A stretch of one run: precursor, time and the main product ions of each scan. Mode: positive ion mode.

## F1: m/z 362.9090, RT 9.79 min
(139.8465, 50) (143.9901, 67) (158.9670, 102) (161.0254, 70) (177.0587, 97) (188.1685, 105) (211.8712, 55) (226.8108, 142) (226.9516, 1000) (227.9600, 57) (228.9657, 107) (292.9341, 65) (294.9367, 77) (297.3509, 97) (316.1832, 110) (347.1822, 70) (359.8616, 137) (360.1070, 130) (360.2090, 72) (360.2958, 105) (361.0517, 87) (361.1217, 247) (361.1512, 227) (361.2332, 70)

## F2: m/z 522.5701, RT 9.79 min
(90.8811, 153) (109.1044, 204) (126.9322, 190) (184.8883, 171) (217.9328, 148) (227.1345, 167) (228.9706, 167) (259.7987, 204) (270.3188, 269) (271.3142, 333) (296.3262, 157) (298.3461, 1000) (299.3561, 157) (319.1375, 204) (341.6833, 153) (342.3604, 153) (344.0082, 176) (356.2168, 190) (365.8392, 218) (384.3678, 213) (385.0743, 171) (385.8557, 181) (393.4169, 181) (418.8589, 190) (419.1684, 181) (456.8370, 218) (469.0822, 167) (490.3147, 176) (491.3375, 194) (497.7231, 194) (498.9269, 232) (516.9144, 148) (519.8185, 236) (520.1569, 199) (520.3311, 148) (520.8080, 185)

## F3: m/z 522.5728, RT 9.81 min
(123.9391, 252) (200.0410, 317) (201.0612, 317) (225.0937, 216) (226.9523, 317) (229.7359, 317) (269.3073, 410) (270.3149, 950) (270.9884, 252) (271.3226, 317) (286.2797, 273) (296.3290, 410) (298.3452, 1000) (299.3510, 273) (300.3642, 223) (314.9846, 230) (315.2142, 288) (317.3695, 367) (320.8673, 252) (343.2371, 259) (388.8683, 324) (416.1913, 345) (419.3394, 245) (430.7896, 302) (443.6631, 273) (455.1923, 245) (467.4069, 245) (481.2446, 237) (490.9844, 317) (506.6861, 230) (518.2360, 252) (519.3391, 403) (520.1812, 360) (520.2151, 230) (520.5660, 317)

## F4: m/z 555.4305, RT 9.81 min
(135.0039, 420) (189.0128, 481) (194.7766, 543) (216.9176, 519) (243.9469, 494) (259.0934, 790) (270.9884, 716) (284.9191, 593) (285.3042, 642) (299.3408, 555) (316.0061, 444) (326.9952, 481) (336.9254, 531) (351.0451, 420) (351.6718, 519) (352.9036, 469) (362.9142, 555) (368.0308, 457) (371.2560, 506) (381.2840, 444) (417.9510, 457) (425.4576, 642) (430.9094, 716) (465.9024, 481) (471.1530, 580) (484.1826, 519) (513.3010, 420) (535.6622, 444) (536.5145, 432) (551.6263, 420) (551.8281, 827) (552.3581, 605) (553.0067, 494) (553.2800, 580) (553.3571, 679) (553.4094, 1000)

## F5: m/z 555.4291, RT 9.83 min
(93.9088, 453) (126.0638, 491) (142.0601, 472) (197.9835, 472) (217.0921, 519) (226.9488, 415) (234.0815, 349) (267.2801, 538) (270.9492, 528) (270.9754, 264) (286.9469, 340) (305.1563, 359) (314.9989, 292) (352.8895, 283) (353.0876, 321) (358.2590, 283) (362.9447, 359) (379.9293, 283) (401.2068, 292) (401.9565, 292) (406.9308, 349) (423.8749, 311) (471.2438, 302) (474.9557, 321) (483.9113, 359) (499.0602, 462) (520.8352, 387) (522.7579, 491) (552.2912, 387) (552.3679, 387) (552.6175, 1000) (553.3128, 359) (553.3584, 623) (553.5172, 292) (553.6699, 387) (553.8824, 368)

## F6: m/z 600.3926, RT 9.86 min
(123.9393, 348) (158.9727, 331) (216.1331, 424) (217.9977, 331) (226.9497, 1000) (256.9681, 407) (257.1372, 339) (270.9757, 704) (283.1173, 314) (291.1592, 424) (292.1821, 398) (311.9341, 407) (319.1840, 339) (362.9280, 339) (426.4973, 322) (430.9004, 314) (431.9226, 458) (462.8713, 441) (464.8920, 297) (474.9406, 322) (498.8829, 305) (511.1715, 305) (531.9252, 297) (532.9537, 407) (545.3597, 348) (574.1753, 322) (596.9409, 364) (597.3846, 398) (597.4856, 297) (598.3931, 364)

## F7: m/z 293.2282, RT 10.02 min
(107.9687, 177) (123.9374, 232) (142.1222, 222) (158.9683, 340) (160.1364, 1000) (161.1395, 305) (226.9505, 276) (226.9853, 79) (252.0639, 187) (273.2182, 148) (275.2249, 143) (280.1491, 217) (289.1599, 167) (291.1598, 99) (291.1836, 227)

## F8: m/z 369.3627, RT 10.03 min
(109.1025, 923) (110.8407, 597) (123.1543, 885) (133.1013, 789) (172.1945, 115) (193.8340, 712) (210.0970, 558) (249.2912, 115) (257.2173, 519) (268.2738, 962) (283.2582, 597) (287.1025, 577) (294.2780, 904) (304.9588, 885) (324.3303, 808) (326.3378, 500) (352.0384, 808) (357.2172, 635) (358.1430, 712) (367.1351, 577) (367.2610, 1000)

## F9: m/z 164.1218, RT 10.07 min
(102.0939, 200) (110.8448, 337) (120.1039, 389) (124.0280, 158) (124.0856, 284) (130.0654, 411) (131.0750, 421) (146.1029, 832) (161.9967, 158) (162.1182, 463) (162.1313, 1000)

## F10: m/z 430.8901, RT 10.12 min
(158.9642, 221) (216.0166, 104) (226.9547, 1000) (227.9547, 86) (243.9416, 135) (256.9942, 104) (259.9022, 86) (292.9146, 138) (295.1017, 104) (299.1216, 120) (319.0568, 98) (366.0003, 77) (428.3002, 101) (428.3672, 126) (429.1448, 123) (429.2355, 138) (429.3156, 227) (429.3798, 138)

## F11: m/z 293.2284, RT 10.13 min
(107.0012, 54) (114.8420, 108) (134.9605, 46) (141.1111, 85) (158.9680, 85) (159.0096, 79) (160.1350, 1000) (160.1609, 122) (161.1393, 97) (161.8324, 54) (162.1414, 93) (226.9533, 155) (248.2589, 91) (251.1549, 89) (267.0240, 81) (273.2143, 91) (276.2295, 79)

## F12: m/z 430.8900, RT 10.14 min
(130.1688, 146) (151.0651, 113) (158.9551, 115) (160.9634, 77) (161.1730, 86) (226.9476, 1000) (227.9490, 113) (231.0686, 89) (242.9135, 106) (250.9841, 84) (254.9688, 86) (297.0384, 100) (316.0128, 113) (362.9115, 111) (397.7252, 139) (427.3213, 42) (428.2294, 117) (428.8940, 44) (429.1748, 89) (429.2073, 49) (429.2883, 66)

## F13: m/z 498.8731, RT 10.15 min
(98.8622, 110) (123.9805, 159) (158.9629, 247) (200.0392, 131) (226.9464, 1000) (227.9455, 104) (227.9665, 122) (228.9982, 46) (233.9633, 94) (255.9643, 125) (264.0951, 82) (270.3142, 134) (271.3163, 296) (285.9701, 70) (289.8902, 116) (294.9774, 128) (297.0796, 140) (314.9984, 122) (327.0019, 119) (329.2330, 107) (338.2299, 64) (362.9207, 265) (378.8892, 82) (430.8992, 110) (447.2519, 67) (457.1068, 104) (463.2493, 128) (463.2922, 159) (469.9030, 98) (492.9104, 79) (495.5568, 223) (496.2932, 110) (496.5486, 98) (496.8051, 174)

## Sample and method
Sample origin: Homo sapiens
MS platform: maXis
Study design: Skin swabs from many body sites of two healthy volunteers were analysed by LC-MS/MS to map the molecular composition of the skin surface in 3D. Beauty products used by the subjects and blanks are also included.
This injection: extract: ethanol-water (1:1); clinical group: healthy; material: skin swab; method: electrospray ionization (positive), C18 reverse phase, maXis Impact
Title: 3D molecular analysis of skin surface -man -Woman. MS/MS Data
